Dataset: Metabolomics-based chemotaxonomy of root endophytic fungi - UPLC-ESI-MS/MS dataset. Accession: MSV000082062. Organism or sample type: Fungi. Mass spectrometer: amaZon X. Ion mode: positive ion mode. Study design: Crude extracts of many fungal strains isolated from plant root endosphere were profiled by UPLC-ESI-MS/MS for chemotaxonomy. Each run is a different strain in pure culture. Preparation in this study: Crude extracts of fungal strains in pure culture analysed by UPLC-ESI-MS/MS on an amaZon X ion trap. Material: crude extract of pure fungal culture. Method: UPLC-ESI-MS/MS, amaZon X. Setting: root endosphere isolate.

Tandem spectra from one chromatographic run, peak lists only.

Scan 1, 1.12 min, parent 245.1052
| m/z | rel. int. |
|---|---|
| 120.1429 | 635 |
| 131.0735 | 115 |
| 133.0701 | 120 |
| 144.0342 | 141 |
| 147.1097 | 153 |
| 157.1353 | 64 |
| 159.0820 | 60 |
| 163.1484 | 131 |
| 169.0530 | 112 |
| 183.1463 | 137 |
| 185.0849 | 82 |
| 187.1327 | 145 |
| 199.1699 | 212 |
| 201.0779 | 197 |
| 209.0848 | 87 |
| 215.0590 | 106 |
| 217.0555 | 999 |
| 220.1781 | 97 |
| 224.9637 | 138 |
| 225.1393 | 124 |
| 227.0274 | 272 |
| 227.2255 | 88 |

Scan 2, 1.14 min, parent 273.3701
| m/z | rel. int. |
|---|---|
| 143.1826 | 27 |
| 144.0487 | 999 |
| 145.0615 | 72 |
| 146.0381 | 22 |
| 159.0143 | 28 |
| 175.0283 | 41 |
| 187.0670 | 56 |
| 188.1053 | 26 |
| 199.0970 | 50 |
| 203.1376 | 27 |
| 214.9834 | 24 |
| 226.1156 | 25 |
| 227.1380 | 64 |
| 228.1594 | 50 |
| 238.0932 | 20 |
| 245.1047 | 99 |
| 253.9142 | 22 |
| 255.0884 | 260 |
| 256.0692 | 229 |
| 257.0953 | 29 |

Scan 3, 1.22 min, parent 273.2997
| m/z | rel. int. |
|---|---|
| 143.0949 | 31 |
| 144.0764 | 999 |
| 145.0215 | 86 |
| 159.0854 | 62 |
| 161.0473 | 41 |
| 175.0946 | 78 |
| 184.9886 | 26 |
| 187.0693 | 68 |
| 199.0578 | 30 |
| 202.0351 | 30 |
| 214.9832 | 27 |
| 217.0569 | 29 |
| 226.1299 | 46 |
| 227.0155 | 28 |
| 227.9970 | 50 |
| 245.1785 | 124 |
| 253.1020 | 56 |
| 254.0113 | 34 |
| 254.2640 | 35 |
| 255.0832 | 455 |
| 256.1044 | 284 |
| 257.1176 | 35 |

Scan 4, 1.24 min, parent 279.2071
| m/z | rel. int. |
|---|---|
| 121.0547 | 251 |
| 135.0204 | 251 |
| 145.0595 | 195 |
| 149.1405 | 294 |
| 157.1034 | 696 |
| 167.0983 | 286 |
| 171.0478 | 302 |
| 173.0744 | 218 |
| 177.0542 | 411 |
| 181.0994 | 205 |
| 205.0551 | 163 |
| 207.0357 | 280 |
| 208.0576 | 762 |
| 209.1283 | 237 |
| 219.2374 | 168 |
| 241.1497 | 375 |
| 242.2674 | 192 |
| 243.1955 | 790 |
| 259.2244 | 400 |
| 261.0565 | 371 |
| 263.1702 | 166 |
| 264.0403 | 999 |

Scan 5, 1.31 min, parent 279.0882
| m/z | rel. int. |
|---|---|
| 109.1008 | 146 |
| 121.1070 | 279 |
| 135.1164 | 162 |
| 145.1195 | 141 |
| 147.0338 | 180 |
| 148.9729 | 248 |
| 157.0445 | 288 |
| 159.0355 | 195 |
| 165.1004 | 228 |
| 171.1413 | 273 |
| 172.0816 | 191 |
| 173.0060 | 173 |
| 177.0939 | 284 |
| 191.1042 | 323 |
| 208.0892 | 548 |
| 217.1930 | 164 |
| 219.0461 | 178 |
| 241.1806 | 229 |
| 243.1783 | 618 |
| 259.0817 | 383 |
| 261.1429 | 280 |
| 264.0493 | 999 |

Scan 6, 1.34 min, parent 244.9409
| m/z | rel. int. |
|---|---|
| 120.0742 | 819 |
| 144.0416 | 249 |
| 147.0283 | 50 |
| 173.1057 | 60 |
| 175.0201 | 43 |
| 179.0531 | 93 |
| 181.2094 | 89 |
| 185.0032 | 61 |
| 186.2154 | 999 |
| 187.2183 | 300 |
| 199.0817 | 198 |
| 200.0724 | 43 |
| 201.0879 | 100 |
| 201.8045 | 52 |
| 203.0847 | 119 |
| 209.0763 | 116 |
| 215.1792 | 72 |
| 217.0661 | 613 |
| 225.0419 | 171 |
| 226.0509 | 97 |
| 227.0848 | 227 |
| 229.2086 | 97 |

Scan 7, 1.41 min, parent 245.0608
| m/z | rel. int. |
|---|---|
| 120.0691 | 775 |
| 121.0531 | 70 |
| 144.0175 | 126 |
| 147.0744 | 85 |
| 159.0765 | 47 |
| 171.1382 | 39 |
| 172.0541 | 79 |
| 173.0114 | 106 |
| 185.0878 | 113 |
| 186.1988 | 885 |
| 187.1728 | 189 |
| 197.0709 | 63 |
| 199.0483 | 292 |
| 200.0276 | 111 |
| 201.0918 | 79 |
| 208.8654 | 52 |
| 209.1340 | 88 |
| 215.1367 | 240 |
| 217.0789 | 999 |
| 225.0809 | 118 |
| 227.1588 | 121 |
| 237.9969 | 54 |

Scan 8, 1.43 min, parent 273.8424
| m/z | rel. int. |
|---|---|
| 109.0242 | 21 |
| 143.0239 | 64 |
| 144.0465 | 999 |
| 145.0181 | 153 |
| 161.0607 | 23 |
| 226.9977 | 25 |
| 227.8598 | 23 |
| 242.0086 | 645 |
| 245.1001 | 45 |
| 254.1846 | 23 |
| 255.1304 | 277 |
| 256.0645 | 387 |
| 257.1259 | 113 |

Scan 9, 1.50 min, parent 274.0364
| m/z | rel. int. |
|---|---|
| 143.0548 | 85 |
| 144.0586 | 999 |
| 145.1274 | 79 |
| 159.0383 | 29 |
| 161.1325 | 21 |
| 187.1411 | 24 |
| 203.2597 | 21 |
| 227.8405 | 35 |
| 228.0608 | 26 |
| 231.0960 | 24 |
| 242.0242 | 832 |
| 242.8582 | 21 |
| 245.0938 | 39 |
| 255.1365 | 319 |
| 256.0673 | 471 |
| 257.0900 | 53 |
| 257.2645 | 23 |

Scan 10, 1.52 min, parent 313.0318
| m/z | rel. int. |
|---|---|
| 123.1434 | 490 |
| 133.0903 | 265 |
| 139.1174 | 675 |
| 163.1152 | 378 |
| 172.2242 | 264 |
| 186.1163 | 262 |
| 209.1271 | 176 |
| 229.9279 | 245 |
| 233.0220 | 209 |
| 237.2245 | 245 |
| 238.9669 | 203 |
| 253.1150 | 205 |
| 253.9601 | 232 |
| 257.1997 | 560 |
| 265.8001 | 184 |
| 275.9595 | 192 |
| 279.1634 | 320 |
| 283.1531 | 176 |
| 293.0971 | 729 |
| 294.1729 | 319 |
| 295.2125 | 999 |
| 296.1575 | 620 |

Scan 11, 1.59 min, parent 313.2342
| m/z | rel. int. |
|---|---|
| 133.0780 | 344 |
| 145.0826 | 403 |
| 147.0451 | 372 |
| 172.1895 | 370 |
| 177.0953 | 244 |
| 237.1418 | 547 |
| 240.0856 | 500 |
| 251.9593 | 322 |
| 254.0381 | 312 |
| 266.0690 | 272 |
| 269.0222 | 396 |
| 276.2332 | 475 |
| 277.2072 | 637 |
| 279.1618 | 379 |
| 282.9998 | 288 |
| 293.1543 | 667 |
| 294.2224 | 264 |
| 295.0918 | 999 |
| 295.3400 | 262 |
| 296.0279 | 291 |
| 298.9585 | 567 |
| 308.7534 | 374 |

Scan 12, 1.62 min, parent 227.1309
| m/z | rel. int. |
|---|---|
| 126.9908 | 117 |
| 137.1400 | 29 |
| 138.0840 | 27 |
| 148.0530 | 20 |
| 165.0013 | 51 |
| 166.9899 | 91 |
| 179.1781 | 25 |
| 180.8345 | 30 |
| 183.0316 | 999 |
| 183.9273 | 29 |
| 185.0618 | 32 |
| 198.9593 | 62 |
| 207.0460 | 390 |
| 207.9277 | 53 |
| 209.1538 | 260 |
| 212.9282 | 33 |

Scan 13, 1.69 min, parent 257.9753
| m/z | rel. int. |
|---|---|
| 117.1304 | 63 |
| 140.0968 | 165 |
| 154.0086 | 152 |
| 158.0277 | 68 |
| 166.8986 | 131 |
| 169.0422 | 68 |
| 173.0556 | 761 |
| 183.0555 | 64 |
| 197.0421 | 71 |
| 200.0701 | 69 |
| 214.0040 | 153 |
| 216.1781 | 69 |
| 216.9906 | 89 |
| 222.1135 | 119 |
| 223.1065 | 377 |
| 229.0841 | 57 |
| 230.1807 | 66 |
| 238.1421 | 160 |
| 239.1023 | 152 |
| 240.1400 | 999 |
| 243.8976 | 122 |
| 256.0114 | 164 |

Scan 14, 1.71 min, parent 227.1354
| m/z | rel. int. |
|---|---|
| 122.0217 | 44 |
| 140.8967 | 83 |
| 150.9319 | 36 |
| 152.9366 | 45 |
| 164.9306 | 70 |
| 165.1552 | 51 |
| 167.0452 | 302 |
| 168.9899 | 48 |
| 170.2118 | 60 |
| 181.1776 | 84 |
| 183.0235 | 999 |
| 183.8425 | 71 |
| 184.1811 | 66 |
| 184.9592 | 75 |
| 191.1288 | 111 |
| 197.0219 | 82 |
| 199.2351 | 59 |
| 201.9595 | 31 |
| 207.0010 | 575 |
| 207.9592 | 42 |
| 208.1808 | 129 |
| 209.0697 | 449 |

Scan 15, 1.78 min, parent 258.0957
| m/z | rel. int. |
|---|---|
| 116.1134 | 91 |
| 137.1257 | 96 |
| 154.0814 | 246 |
| 163.1171 | 95 |
| 173.0472 | 789 |
| 182.0481 | 95 |
| 187.1325 | 121 |
| 196.1373 | 151 |
| 197.1138 | 130 |
| 213.1092 | 93 |
| 223.0493 | 282 |
| 223.2709 | 133 |
| 224.2094 | 89 |
| 227.8963 | 69 |
| 229.7404 | 75 |
| 235.2908 | 65 |
| 237.0252 | 172 |
| 238.1222 | 284 |
| 239.0348 | 195 |
| 239.8120 | 86 |
| 240.1553 | 999 |
| 241.1378 | 90 |

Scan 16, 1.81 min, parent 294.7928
| m/z | rel. int. |
|---|---|
| 105.1155 | 56 |
| 109.1209 | 65 |
| 137.0587 | 448 |
| 147.1754 | 50 |
| 157.0528 | 62 |
| 164.0332 | 66 |
| 165.1843 | 159 |
| 171.0029 | 63 |
| 175.1927 | 100 |
| 191.0854 | 53 |
| 193.0713 | 83 |
| 214.9298 | 81 |
| 233.0339 | 54 |
| 239.1328 | 91 |
| 241.1959 | 127 |
| 257.0726 | 108 |
| 258.2135 | 75 |
| 259.1663 | 67 |
| 261.1582 | 100 |
| 273.2430 | 54 |
| 275.1699 | 356 |
| 277.1719 | 999 |

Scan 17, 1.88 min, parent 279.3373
| m/z | rel. int. |
|---|---|
| 109.0635 | 210 |
| 121.0832 | 287 |
| 123.1175 | 344 |
| 131.0325 | 272 |
| 149.0945 | 340 |
| 157.0641 | 555 |
| 163.1102 | 421 |
| 165.0571 | 199 |
| 167.0326 | 313 |
| 170.1309 | 319 |
| 171.0849 | 393 |
| 177.0495 | 316 |
| 192.9896 | 264 |
| 194.9281 | 213 |
| 208.0990 | 999 |
| 241.1192 | 318 |
| 243.1095 | 353 |
| 259.1515 | 262 |
| 261.1613 | 639 |
| 262.2260 | 185 |
| 264.0278 | 692 |
| 265.0056 | 306 |

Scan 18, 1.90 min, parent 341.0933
| m/z | rel. int. |
|---|---|
| 109.1347 | 349 |
| 135.1059 | 420 |
| 185.0905 | 327 |
| 203.1235 | 802 |
| 225.0532 | 383 |
| 226.0116 | 436 |
| 230.2718 | 286 |
| 243.1450 | 455 |
| 247.2025 | 291 |
| 253.9877 | 597 |
| 263.0054 | 633 |
| 265.1771 | 660 |
| 271.1688 | 273 |
| 276.9954 | 338 |
| 279.1015 | 798 |
| 296.2761 | 337 |
| 296.9304 | 318 |
| 321.2287 | 274 |
| 323.1763 | 999 |
| 324.0361 | 717 |
| 325.9860 | 452 |
| 329.9594 | 283 |

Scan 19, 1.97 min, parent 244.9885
| m/z | rel. int. |
|---|---|
| 113.1470 | 81 |
| 120.1085 | 999 |
| 131.1029 | 57 |
| 144.0531 | 74 |
| 161.1223 | 187 |
| 169.8657 | 78 |
| 172.9972 | 121 |
| 185.1471 | 59 |
| 186.2025 | 777 |
| 187.1565 | 84 |
| 197.2054 | 222 |
| 199.0970 | 112 |
| 202.8033 | 50 |
| 208.9475 | 54 |
| 214.9445 | 155 |
| 215.1504 | 82 |
| 216.0438 | 109 |
| 217.1216 | 978 |
| 225.1727 | 84 |
| 226.0484 | 99 |
| 227.1051 | 263 |
| 228.0269 | 60 |

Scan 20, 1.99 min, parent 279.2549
| m/z | rel. int. |
|---|---|
| 119.0746 | 312 |
| 121.0886 | 336 |
| 135.0175 | 182 |
| 147.1361 | 160 |
| 149.0852 | 290 |
| 157.0757 | 678 |
| 161.0553 | 161 |
| 167.0672 | 409 |
| 171.0975 | 353 |
| 177.0791 | 225 |
| 181.0800 | 244 |
| 205.0810 | 171 |
| 207.0554 | 184 |
| 208.0668 | 828 |
| 217.1606 | 207 |
| 219.0589 | 397 |
| 233.9517 | 177 |
| 243.2146 | 567 |
| 259.1069 | 506 |
| 260.0096 | 410 |
| 261.1470 | 570 |
| 264.0286 | 999 |

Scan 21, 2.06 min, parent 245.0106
| m/z | rel. int. |
|---|---|
| 120.1406 | 598 |
| 161.0498 | 53 |
| 162.9959 | 78 |
| 172.1685 | 56 |
| 173.1097 | 195 |
| 174.0843 | 59 |
| 184.9281 | 80 |
| 186.2339 | 923 |
| 187.1006 | 91 |
| 196.2406 | 66 |
| 199.0732 | 267 |
| 200.0597 | 101 |
| 201.0212 | 63 |
| 209.1361 | 83 |
| 215.0500 | 82 |
| 216.0138 | 79 |
| 217.0889 | 999 |
| 225.0384 | 102 |
| 225.8969 | 140 |
| 226.9969 | 100 |
| 227.9908 | 69 |
| 228.9706 | 91 |

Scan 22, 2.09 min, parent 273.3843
| m/z | rel. int. |
|---|---|
| 118.1029 | 30 |
| 142.9913 | 179 |
| 144.0438 | 999 |
| 145.0805 | 141 |
| 149.0217 | 22 |
| 213.1252 | 36 |
| 214.9282 | 25 |
| 217.1157 | 36 |
| 244.9063 | 27 |
| 252.8846 | 20 |
| 255.0506 | 433 |
| 256.0708 | 338 |
| 257.1207 | 53 |
| 263.1469 | 23 |

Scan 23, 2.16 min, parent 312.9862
| m/z | rel. int. |
|---|---|
| 109.1288 | 220 |
| 137.1351 | 231 |
| 147.1469 | 198 |
| 151.0397 | 433 |
| 178.9964 | 267 |
| 219.1343 | 251 |
| 237.1836 | 232 |
| 238.8348 | 171 |
| 248.8866 | 236 |
| 253.1346 | 290 |
| 254.1283 | 169 |
| 255.9957 | 200 |
| 257.0750 | 444 |
| 266.1326 | 215 |
| 266.9678 | 396 |
| 279.2090 | 195 |
| 281.9316 | 218 |
| 283.2120 | 176 |
| 293.0960 | 627 |
| 294.0549 | 314 |
| 294.2557 | 160 |
| 295.1379 | 999 |

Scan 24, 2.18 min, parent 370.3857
| m/z | rel. int. |
|---|---|
| 107.9781 | 237 |
| 123.0740 | 454 |
| 135.1579 | 231 |
| 153.1907 | 185 |
| 193.1460 | 179 |
| 194.1597 | 190 |
| 195.1049 | 999 |
| 212.1040 | 167 |
| 247.0530 | 218 |
| 281.8031 | 208 |
| 287.8343 | 266 |
| 313.0540 | 162 |
| 325.8287 | 224 |
| 334.2066 | 153 |
| 335.2582 | 275 |
| 347.7593 | 198 |
| 351.1207 | 326 |
| 352.0823 | 213 |
| 353.3102 | 357 |
| 354.9958 | 884 |
| 360.4294 | 250 |
| 360.8664 | 169 |

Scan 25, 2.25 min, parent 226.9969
| m/z | rel. int. |
|---|---|
| 109.0532 | 44 |
| 126.9593 | 29 |
| 137.1404 | 75 |
| 141.0841 | 53 |
| 149.0531 | 28 |
| 150.9658 | 32 |
| 157.0274 | 52 |
| 157.1839 | 27 |
| 165.1439 | 80 |
| 166.0565 | 33 |
| 166.9986 | 113 |
| 179.1542 | 49 |
| 180.0531 | 65 |
| 182.1156 | 55 |
| 182.9983 | 999 |
| 190.0530 | 24 |
| 192.1783 | 62 |
| 193.1158 | 37 |
| 205.8344 | 30 |
| 207.0616 | 335 |
| 208.0523 | 35 |
| 209.0858 | 308 |

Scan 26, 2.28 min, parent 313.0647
| m/z | rel. int. |
|---|---|
| 121.0554 | 252 |
| 132.9965 | 495 |
| 135.1714 | 322 |
| 139.0534 | 224 |
| 145.0844 | 254 |
| 147.0140 | 449 |
| 149.0336 | 215 |
| 150.1079 | 212 |
| 213.9935 | 230 |
| 219.2022 | 242 |
| 257.1900 | 999 |
| 277.1723 | 437 |
| 278.0917 | 253 |
| 279.1779 | 269 |
| 289.9745 | 243 |
| 290.9736 | 283 |
| 293.1046 | 617 |
| 293.7428 | 223 |
| 293.9770 | 327 |
| 295.2232 | 925 |
| 309.2402 | 315 |
| 310.9127 | 278 |

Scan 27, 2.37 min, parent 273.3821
| m/z | rel. int. |
|---|---|
| 143.0311 | 96 |
| 144.0515 | 999 |
| 145.0421 | 100 |
| 159.0468 | 29 |
| 213.0283 | 20 |
| 227.9034 | 47 |
| 228.1795 | 22 |
| 254.0830 | 61 |
| 254.2186 | 28 |
| 255.1327 | 365 |
| 256.0807 | 321 |
| 257.0308 | 41 |

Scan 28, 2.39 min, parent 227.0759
| m/z | rel. int. |
|---|---|
| 100.0844 | 22 |
| 127.0766 | 28 |
| 127.9898 | 23 |
| 147.1468 | 45 |
| 151.1424 | 61 |
| 161.1778 | 60 |
| 165.0271 | 60 |
| 167.0854 | 43 |
| 169.0219 | 38 |
| 179.1732 | 98 |
| 180.9909 | 50 |
| 183.0464 | 999 |
| 184.7757 | 44 |
| 189.0982 | 65 |
| 191.0389 | 75 |
| 193.0540 | 43 |
| 196.9282 | 44 |
| 198.9595 | 29 |
| 207.0685 | 223 |
| 208.8107 | 28 |
| 209.0887 | 232 |

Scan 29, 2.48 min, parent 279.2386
| m/z | rel. int. |
|---|---|
| 119.0773 | 217 |
| 121.0979 | 288 |
| 135.0247 | 324 |
| 149.0741 | 200 |
| 157.0678 | 418 |
| 159.0723 | 168 |
| 163.1061 | 187 |
| 167.0437 | 328 |
| 171.0662 | 508 |
| 173.1238 | 192 |
| 177.0697 | 396 |
| 191.0305 | 238 |
| 195.1432 | 156 |
| 208.0755 | 763 |
| 219.1326 | 243 |
| 241.1469 | 260 |
| 243.1667 | 332 |
| 259.0945 | 406 |
| 261.1365 | 632 |
| 263.1325 | 194 |
| 264.0701 | 999 |
| 265.1094 | 164 |

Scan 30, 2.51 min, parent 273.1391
| m/z | rel. int. |
|---|---|
| 143.0868 | 183 |
| 144.0490 | 999 |
| 144.9934 | 33 |
| 159.0530 | 29 |
| 161.1335 | 52 |
| 180.0745 | 24 |
| 228.0923 | 44 |
| 229.0991 | 49 |
| 235.1852 | 25 |
| 236.9591 | 25 |
| 245.1484 | 58 |
| 249.9932 | 27 |
| 252.9943 | 70 |
| 254.1651 | 134 |
| 255.1254 | 294 |
| 256.0581 | 373 |
| 258.0638 | 26 |
| 261.7722 | 22 |
